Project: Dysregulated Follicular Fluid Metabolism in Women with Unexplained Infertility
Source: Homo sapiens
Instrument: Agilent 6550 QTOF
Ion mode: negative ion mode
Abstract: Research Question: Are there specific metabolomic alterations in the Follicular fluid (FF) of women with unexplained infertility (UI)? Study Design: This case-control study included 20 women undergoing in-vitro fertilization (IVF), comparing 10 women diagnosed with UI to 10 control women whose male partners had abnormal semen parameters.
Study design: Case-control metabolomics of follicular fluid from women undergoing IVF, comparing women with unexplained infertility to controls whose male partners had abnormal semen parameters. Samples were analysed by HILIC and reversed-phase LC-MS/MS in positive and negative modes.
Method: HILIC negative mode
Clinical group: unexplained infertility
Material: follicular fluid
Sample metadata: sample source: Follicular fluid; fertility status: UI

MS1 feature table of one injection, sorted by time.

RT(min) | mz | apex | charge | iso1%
14.62 | 126.902 | 4.4e2 | - | -
14.62 | 387.096 | 4.3e2 | - | -
14.62 | 312.983 | 3.5e2 | - | -
14.62 | 444.094 | 3.4e2 | - | -
14.63 | 367.062 | 5.9e2 | - | -
14.63 | 318.092 | 5.5e2 | - | -
14.63 | 238.049 | 5.2e2 | - | -
14.63 | 328.012 | 5.0e2 | - | -
14.63 | 268.079 | 4.9e2 | - | -
14.63 | 449.092 | 4.4e2 | - | -
14.63 | 272.932 | 3.1e2 | - | -
14.69 | 488.159 | 7.0e2 | - | -
14.69 | 239.018 | 4.7e2 | - | -
14.69 | 121.027 | 4.4e2 | - | -
14.69 | 177.905 | 3.1e2 | - | -
14.70 | 321.071 | 9.6e2 | - | -
14.70 | 146.042 | 8.7e2 | - | -
14.70 | 217.026 | 6.2e2 | - | -
14.70 | 253.050 | 5.0e2 | - | -
14.70 | 263.050 | 4.9e2 | - | -
14.70 | 401.073 | 3.9e2 | - | -
14.70 | 273.029 | 3.5e2 | - | -
14.72 | 255.014 | 5.0e2 | - | -
14.72 | 387.103 | 4.3e2 | - | -
14.72 | 432.125 | 4.3e2 | - | -
14.72 | 460.157 | 3.9e2 | - | -
14.72 | 312.905 | 3.9e2 | - | -
14.72 | 547.073 | 3.1e2 | - | -
14.76 | 129.052 | 4.8e2 | - | -
14.76 | 370.113 | 4.0e2 | - | -
14.79 | 325.071 | 1.4e3 | - | -
14.79 | 306.058 | 6.5e2 | - | -
14.79 | 342.021 | 5.7e2 | - | -
14.79 | 419.073 | 5.7e2 | - | -
14.79 | 396.093 | 4.9e2 | - | -
14.79 | 318.061 | 4.5e2 | - | -
14.79 | 132.028 | 3.6e2 | - | -
14.79 | 528.218 | 3.6e2 | - | -
14.79 | 515.264 | 3.4e2 | - | -
14.79 | 601.237 | 3.2e2 | - | -
14.79 | 490.156 | 2.6e2 | - | -
14.79 | 259.072 | 2.6e2 | - | -
14.81 | 296.027 | 6.1e2 | - | -
14.81 | 474.204 | 4.8e2 | - | -
14.81 | 323.071 | 4.6e2 | - | -
14.81 | 122.022 | 4.4e2 | - | -
14.81 | 207.030 | 4.3e2 | - | -
14.81 | 473.567 | 3.7e2 | - | -
14.81 | 352.113 | 3.6e2 | - | -
14.81 | 243.877 | 2.8e2 | - | -
14.85 | 350.117 | 1.1e3 | - | -
14.85 | 337.921 | 9.1e2 | - | -
14.85 | 263.046 | 4.3e2 | - | -
14.90 | 254.041 | 8.8e2 | - | -
14.90 | 166.046 | 5.3e2 | - | -
14.90 | 217.101 | 4.6e2 | - | -
14.90 | 437.161 | 3.7e2 | - | -
14.90 | 393.270 | 3.6e2 | - | -
14.91 | 404.136 | 5.1e2 | - | -
14.91 | 260.811 | 4.8e2 | - | -
14.91 | 298.072 | 4.6e2 | - | -
14.91 | 450.063 | 4.2e2 | - | -
14.91 | 203.050 | 4.1e2 | - | -
14.91 | 203.795 | 3.9e2 | - | -
14.91 | 450.095 | 3.7e2 | - | -
14.91 | 504.200 | 3.7e2 | - | -
14.91 | 164.033 | 3.0e2 | - | -
14.95 | 376.148 | 4.8e2 | - | -
14.95 | 445.183 | 4.6e2 | - | -
14.95 | 332.107 | 4.4e2 | - | -
14.95 | 344.034 | 4.0e2 | - | -
14.95 | 293.097 | 3.2e2 | - | -
14.95 | 544.205 | 3.0e2 | - | -
14.95 | 360.134 | 2.9e2 | - | -
14.99 | 209.021 | 5.4e2 | - | -
14.99 | 317.022 | 5.2e2 | - | -
14.99 | 422.091 | 4.3e2 | - | -
14.99 | 188.052 | 3.3e2 | - | -
14.99 | 733.014 | 2.5e2 | - | -
15.01 | 172.835 | 1.7e3 | - | -
15.01 | 455.206 | 6.4e2 | - | -
15.01 | 157.859 | 3.8e2 | - | -
15.01 | 246.946 | 3.0e2 | - | -
15.04 | 238.045 | 4.4e2 | - | -
15.04 | 245.038 | 4.1e2 | - | -
15.04 | 305.058 | 3.6e2 | - | -
15.04 | 346.136 | 3.3e2 | - | -
15.04 | 360.233 | 2.7e2 | - | -
15.09 | 186.870 | 1.3e3 | - | -
15.09 | 318.057 | 5.5e2 | - | -
15.09 | 341.104 | 4.5e2 | - | -
15.09 | 223.041 | 3.7e2 | - | -
15.09 | 547.068 | 3.0e2 | - | -
15.11 | 129.016 | 1.4e3 | - | -
15.11 | 218.063 | 9.0e2 | - | -
15.11 | 138.017 | 7.4e2 | - | -
15.11 | 275.101 | 4.3e2 | - | -
15.11 | 544.212 | 4.0e2 | - | -
15.11 | 376.096 | 4.0e2 | - | -
15.11 | 451.571 | 3.7e2 | - | -
